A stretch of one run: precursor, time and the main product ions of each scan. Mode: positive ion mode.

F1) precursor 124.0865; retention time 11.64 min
<mz>124.086 124.035 123.966 123.090</mz>
<intensity>1.000 0.094 0.117 0.126</intensity>

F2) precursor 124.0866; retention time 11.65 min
<mz>124.086 124.037 123.965 123.091 123.064 123.041</mz>
<intensity>1.000 0.107 0.229 0.037 0.034 0.041</intensity>

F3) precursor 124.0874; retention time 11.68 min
<mz>124.087 124.039 124.020 123.962 123.086 123.056</mz>
<intensity>1.000 0.103 0.018 0.126 0.098 0.047</intensity>

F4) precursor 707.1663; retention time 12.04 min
<mz>707.167 705.547 679.339 666.503 648.699 579.976 562.881 447.117 431.096 373.103 372.099 359.031 357.078 355.084 297.085 285.008 173.998 170.040</mz>
<intensity>1.000 0.016 0.018 0.022 0.022 0.034 0.014 0.027 0.017 0.016 0.043 0.023 0.019 0.016 0.014 0.018 0.018 0.023</intensity>

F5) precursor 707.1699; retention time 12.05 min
<mz>707.168 579.979 447.126 446.119 445.120 431.081 429.108 373.095 372.105 371.102 361.028 360.027 359.024 297.085 225.046 224.061 223.066 210.011</mz>
<intensity>1.000 0.012 0.031 0.011 0.013 0.011 0.013 0.022 0.013 0.043 0.011 0.015 0.011 0.010 0.012 0.018 0.014 0.010</intensity>

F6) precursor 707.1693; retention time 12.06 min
<mz>707.169 691.371 670.171 447.115 446.116 445.125 431.086 374.102 373.084 371.099 360.025 359.027 301.050 286.010 226.032 224.064 193.002 184.886</mz>
<intensity>1.000 0.010 0.011 0.031 0.020 0.015 0.013 0.015 0.017 0.017 0.010 0.014 0.010 0.011 0.016 0.011 0.011 0.010</intensity>

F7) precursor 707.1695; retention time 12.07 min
<mz>707.169 691.737 662.756 653.462 448.144 447.127 446.728 433.318 389.115 373.102 372.105 371.103 368.808 357.068 355.072 299.063 285.012 225.038</mz>
<intensity>1.000 0.011 0.012 0.011 0.011 0.028 0.011 0.012 0.011 0.055 0.050 0.033 0.012 0.012 0.011 0.015 0.019 0.024</intensity>

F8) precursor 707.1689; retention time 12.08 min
<mz>707.172 705.505 705.191 589.208 578.998 447.104 417.048 402.906 371.093 359.091 357.067 344.785 334.931 327.917 258.861 235.969 161.004 121.102</mz>
<intensity>1.000 0.046 0.044 0.033 0.034 0.034 0.034 0.042 0.047 0.037 0.033 0.032 0.034 0.046 0.042 0.036 0.033 0.040</intensity>

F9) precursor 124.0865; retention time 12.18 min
<mz>124.086 116.971</mz>
<intensity>1.000 0.013</intensity>

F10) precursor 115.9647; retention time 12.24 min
<mz>115.963 74.934</mz>
<intensity>1.000 0.226</intensity>

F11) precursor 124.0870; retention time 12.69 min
<mz>124.086 124.036 123.965 123.092 123.055</mz>
<intensity>1.000 0.141 0.128 0.065 0.012</intensity>

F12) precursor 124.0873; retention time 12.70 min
<mz>124.087 83.057</mz>
<intensity>1.000 0.015</intensity>

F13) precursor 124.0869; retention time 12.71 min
<mz>124.087 83.059</mz>
<intensity>1.000 0.030</intensity>

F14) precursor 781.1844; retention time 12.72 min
<mz>781.186 779.470 693.988 373.104 372.095 371.103 360.026 359.027 357.070 356.086 355.075 301.062 299.061 291.923 286.009 268.982 225.045 149.045</mz>
<intensity>1.000 0.033 0.036 0.038 0.046 0.044 0.039 0.050 0.032 0.034 0.031 0.036 0.057 0.030 0.043 0.032 0.099 0.029</intensity>

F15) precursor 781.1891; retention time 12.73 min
<mz>781.189 736.035 693.989 505.099 447.105 446.123 445.122 429.094 374.091 373.098 372.102 371.099 359.021 357.073 356.066 297.088 282.047 223.064</mz>
<intensity>1.000 0.016 0.022 0.016 0.033 0.026 0.025 0.015 0.022 0.024 0.044 0.042 0.019 0.022 0.021 0.016 0.016 0.046</intensity>

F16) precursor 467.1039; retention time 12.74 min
<mz>467.102 427.003 346.691 314.958 300.110 297.078 284.817 273.070 263.831 226.040 189.094 185.928 180.918 120.969</mz>
<intensity>1.000 0.040 0.040 0.085 0.079 0.076 0.051 0.065 0.093 0.045 0.048 0.068 0.068 0.040</intensity>

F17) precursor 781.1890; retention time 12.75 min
<mz>781.187 694.012 605.606 449.953 445.124 373.112 372.111 371.103 363.051 360.023 355.075 344.771 299.056 268.982 226.050 225.042 208.034 167.054</mz>
<intensity>1.000 0.024 0.023 0.039 0.033 0.025 0.025 0.061 0.031 0.052 0.025 0.023 0.024 0.030 0.026 0.025 0.037 0.045</intensity>

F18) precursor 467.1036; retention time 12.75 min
<mz>467.102 465.168 449.102 448.116 432.081 425.943 397.043 382.020 381.151 365.191 361.028 316.795 303.164 228.894 215.996 173.989 132.092 101.065</mz>
<intensity>1.000 0.024 0.017 0.022 0.019 0.024 0.026 0.021 0.019 0.018 0.043 0.028 0.046 0.038 0.053 0.028 0.036 0.032</intensity>

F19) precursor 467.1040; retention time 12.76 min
<mz>467.100 465.366 465.332 465.174 464.940 463.173 448.900 441.716 440.847 433.790 432.061 401.946 325.166 268.823 229.112 224.899 216.007 200.863</mz>
<intensity>1.000 0.053 0.035 0.055 0.042 0.044 0.039 0.053 0.033 0.031 0.050 0.039 0.031 0.041 0.044 0.039 0.061 0.035</intensity>

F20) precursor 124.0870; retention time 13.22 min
<mz>124.086 84.046</mz>
<intensity>1.000 0.012</intensity>

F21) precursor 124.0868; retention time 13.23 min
<mz>124.087 83.057</mz>
<intensity>1.000 0.020</intensity>

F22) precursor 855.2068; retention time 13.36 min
<mz>855.208 446.117 445.119 374.091 373.085 372.104 371.094 360.034 359.074 357.058 356.074 355.069 300.064 285.010 284.025 268.997 225.044 221.084</mz>
<intensity>1.000 0.062 0.044 0.070 0.063 0.129 0.165 0.035 0.043 0.039 0.045 0.105 0.034 0.081 0.038 0.034 0.063 0.033</intensity>

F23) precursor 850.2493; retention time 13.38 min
<mz>807.995 446.129 445.116 372.105 371.100 360.027 359.027 356.072 355.067 299.060 286.016 285.007 268.978 267.002 239.093 225.044 224.069 223.065</mz>
<intensity>0.598 0.362 0.551 0.248 1.000 0.201 0.576 0.254 0.867 0.734 0.251 0.319 0.201 0.192 0.282 0.412 0.266 0.486</intensity>

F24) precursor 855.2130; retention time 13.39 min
<mz>855.208 818.240 446.120 445.122 373.102 372.098 371.111 361.023 359.034 357.066 356.076 356.047 355.073 300.063 299.061 285.012 223.063 147.066</mz>
<intensity>1.000 0.069 0.059 0.094 0.107 0.116 0.247 0.065 0.085 0.050 0.110 0.057 0.149 0.092 0.128 0.077 0.083 0.052</intensity>

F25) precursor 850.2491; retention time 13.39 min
<mz>850.242 809.038 808.005 675.984 445.115 373.100 371.101 359.026 356.072 355.067 301.070 299.057 297.083 286.009 285.010 281.053 229.009 225.042</mz>
<intensity>0.215 0.185 1.000 0.283 0.322 0.258 0.369 0.197 0.361 0.768 0.275 0.446 0.288 0.180 0.451 0.253 0.185 0.348</intensity>

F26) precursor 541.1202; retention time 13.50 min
<mz>541.120 538.838 538.533 538.152 522.141 521.136 506.092 505.101 426.305 363.016 302.820 302.059 301.061 300.081 299.062 268.044 248.983 225.058</mz>
<intensity>1.000 0.038 0.036 0.049 0.041 0.046 0.046 0.079 0.032 0.028 0.027 0.039 0.089 0.046 0.072 0.040 0.033 0.041</intensity>

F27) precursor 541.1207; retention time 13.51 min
<mz>541.120 539.163 538.936 538.160 522.141 521.140 506.101 505.107 417.023 416.035 301.057 300.062 285.025 283.046 281.057 216.001 190.899 147.069</mz>
<intensity>1.000 0.016 0.017 0.042 0.044 0.042 0.038 0.070 0.027 0.028 0.070 0.013 0.013 0.014 0.015 0.016 0.013 0.013</intensity>

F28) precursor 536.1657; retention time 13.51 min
<mz>536.164 521.136 519.135 505.101 504.108 503.104 415.035 359.034 344.969 300.058 299.059 283.028 281.052 266.996 225.042 223.068 167.053 149.046</mz>
<intensity>0.371 0.113 0.377 0.199 0.146 0.549 0.203 0.164 0.232 0.258 1.000 0.225 0.113 0.131 0.273 0.109 0.279 0.232</intensity>

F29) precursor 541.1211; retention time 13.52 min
<mz>541.120 539.158 538.166 537.174 536.165 522.127 521.137 506.114 505.107 504.106 361.027 346.977 302.064 301.058 300.056 299.063 283.033 149.046</mz>
<intensity>1.000 0.023 0.086 0.047 0.036 0.023 0.036 0.017 0.057 0.016 0.015 0.020 0.013 0.062 0.014 0.039 0.012 0.022</intensity>

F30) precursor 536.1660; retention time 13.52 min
<mz>536.170 521.153 520.139 519.140 504.109 503.108 415.032 344.975 301.064 300.059 299.060 283.026 281.047 239.097 223.065 207.035 167.057 149.046</mz>
<intensity>0.292 0.114 0.161 0.215 0.196 0.476 0.201 0.157 0.100 0.278 1.000 0.096 0.103 0.117 0.156 0.082 0.236 0.268</intensity>

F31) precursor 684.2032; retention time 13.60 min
<mz>684.199 431.095 429.089 419.006 361.027 360.031 359.025 356.068 355.068 299.061 286.028 285.012 281.054 239.099 225.047 224.061 190.894 149.045</mz>
<intensity>1.000 0.111 0.669 0.117 0.214 0.128 0.283 0.228 0.322 0.231 0.097 0.331 0.158 0.342 0.253 0.089 0.106 0.131</intensity>

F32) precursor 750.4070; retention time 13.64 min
<mz>712.379 711.385 710.383 709.382 695.344 693.351</mz>
<intensity>0.132 0.389 0.406 1.000 0.042 0.113</intensity>

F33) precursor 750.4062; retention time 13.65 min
<mz>712.389 711.380 710.384 709.380 694.349 693.351 219.094</mz>
<intensity>0.100 0.415 0.472 1.000 0.067 0.146 0.061</intensity>

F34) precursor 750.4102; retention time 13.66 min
<mz>712.387 711.383 710.386 709.381 694.354 693.356</mz>
<intensity>0.115 0.425 0.411 1.000 0.040 0.064</intensity>

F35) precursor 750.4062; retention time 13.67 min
<mz>712.386 711.377 710.384 709.382 694.347 693.348 331.144 219.093</mz>
<intensity>0.197 0.359 0.382 1.000 0.043 0.095 0.043 0.042</intensity>

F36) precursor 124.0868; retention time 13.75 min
<mz>124.087 83.060</mz>
<intensity>1.000 0.019</intensity>

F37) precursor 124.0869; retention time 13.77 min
<mz>124.138 124.086 124.036 123.964 123.091 122.967</mz>
<intensity>0.019 1.000 0.058 0.357 0.106 0.014</intensity>

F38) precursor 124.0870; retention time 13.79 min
<mz>124.087 107.061</mz>
<intensity>1.000 0.012</intensity>

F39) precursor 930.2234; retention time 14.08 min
<mz>930.231 927.217 740.031 466.986 448.119 426.891 372.123 371.104 361.056 358.068 357.047 356.746 356.075 355.080 285.194 285.022 237.166 173.921</mz>
<intensity>1.000 0.074 0.069 0.091 0.071 0.097 0.066 0.120 0.077 0.071 0.083 0.080 0.183 0.069 0.086 0.080 0.083 0.097</intensity>

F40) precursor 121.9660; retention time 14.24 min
<mz>121.966 103.955</mz>
<intensity>1.000 0.031</intensity>

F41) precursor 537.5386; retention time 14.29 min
<mz>537.542 520.539 504.110 494.002 488.902 488.004 410.975 368.952 361.926 322.919 302.893 299.311 283.277 282.278 281.289 237.962 125.131 82.950</mz>
<intensity>0.541 0.053 0.046 0.058 0.049 0.060 0.060 0.060 0.056 0.072 0.056 0.128 0.151 1.000 0.188 0.046 0.072 0.070</intensity>

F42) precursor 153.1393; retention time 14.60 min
<mz>153.139 111.094</mz>
<intensity>1.000 0.039</intensity>

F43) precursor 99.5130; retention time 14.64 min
<mz>98.006 97.010 92.949 89.002 88.007 84.997 83.996 79.000 76.936</mz>
<intensity>0.411 1.000 0.082 0.204 0.447 0.087 0.071 0.074 0.068</intensity>

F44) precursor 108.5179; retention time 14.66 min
<mz>107.017 106.015 100.016 98.955 98.014 97.950 97.010 95.010 90.935 88.004 78.998</mz>
<intensity>0.169 0.175 0.068 0.060 1.000 0.090 0.604 0.063 0.115 0.183 0.090</intensity>

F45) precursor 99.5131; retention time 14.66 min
<mz>98.008 97.010 89.011 88.005</mz>
<intensity>0.166 1.000 0.046 0.235</intensity>

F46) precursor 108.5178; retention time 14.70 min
<mz>107.010 100.013 99.014 98.015 96.010 95.014 90.987 90.904 87.005</mz>
<intensity>0.194 0.182 0.088 0.876 1.000 0.118 0.135 0.200 0.812</intensity>

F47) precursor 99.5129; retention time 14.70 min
<mz>98.010 97.031 97.010 96.012 89.000 88.094 88.026 88.005 87.006 74.941</mz>
<intensity>0.200 0.064 1.000 0.173 0.069 0.093 0.076 0.420 0.178 0.067</intensity>

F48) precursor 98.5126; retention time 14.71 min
<mz>97.011 96.009 90.947 88.021 88.004 87.964 87.933 87.048 87.006 85.960 82.998 78.000 77.004</mz>
<intensity>0.531 1.000 0.059 0.191 0.202 0.067 0.053 0.106 0.314 0.085 0.109 0.141 0.100</intensity>

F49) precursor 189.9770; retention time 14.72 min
<mz>187.967 175.088 168.965 167.963 166.961 154.954 151.957 149.957 148.953 146.982 144.982 142.946 140.952 136.960 125.961 123.963 121.966 97.104</mz>
<intensity>0.122 0.080 0.129 0.209 0.308 0.099 0.080 0.160 0.361 0.163 0.289 0.103 0.171 0.076 0.087 0.209 1.000 0.137</intensity>

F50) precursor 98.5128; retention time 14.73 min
<mz>97.010 96.009 90.013 88.025 88.003 87.005 79.022 77.999</mz>
<intensity>0.171 0.912 0.062 0.099 0.056 1.000 0.092 0.042</intensity>

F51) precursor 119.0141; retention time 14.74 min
<mz>119.012 114.975 114.021 113.966 112.949 111.899 110.009 108.913 108.019 107.020 105.953 104.941 94.944 85.946 76.935 75.953</mz>
<intensity>0.683 0.585 0.732 0.561 0.439 0.585 0.707 0.561 0.854 0.683 0.537 0.512 0.585 0.488 1.000 0.439</intensity>

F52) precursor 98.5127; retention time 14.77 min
<mz>97.010 96.010 95.013 88.005 87.006 86.006 78.004</mz>
<intensity>0.161 1.000 0.102 0.178 0.585 0.056 0.063</intensity>

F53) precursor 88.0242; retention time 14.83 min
<mz>86.027 86.008 78.001</mz>
<intensity>0.155 0.398 1.000</intensity>

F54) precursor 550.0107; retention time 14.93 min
<mz>536.990 528.999 528.258 527.491 526.993 526.500 525.990 470.977 461.287 453.948 448.880 389.692 358.856 321.932 247.939 133.970 115.961 113.964</mz>
<intensity>0.110 0.051 0.044 0.278 1.000 0.099 0.081 0.054 0.041 0.044 0.063 0.048 0.050 0.069 0.048 0.253 0.153 0.081</intensity>

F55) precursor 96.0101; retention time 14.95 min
<mz>96.011 87.005 86.008 78.001</mz>
<intensity>0.356 1.000 0.156 0.105</intensity>

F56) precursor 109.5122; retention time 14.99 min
<mz>99.949 97.952 97.010 96.010 90.950 88.007 87.006 78.002</mz>
<intensity>0.123 0.050 0.049 0.343 0.082 0.076 1.000 0.105</intensity>

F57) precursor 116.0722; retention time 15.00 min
<mz>116.071 113.964 109.959 106.940 100.943 97.931 96.008 90.949</mz>
<intensity>0.087 0.211 0.093 0.050 0.344 0.059 0.074 1.000</intensity>

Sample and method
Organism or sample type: Citrus sinensis
Acquired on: maXis 4G
Extract: ethanol (100%)
Material: leaf
Project: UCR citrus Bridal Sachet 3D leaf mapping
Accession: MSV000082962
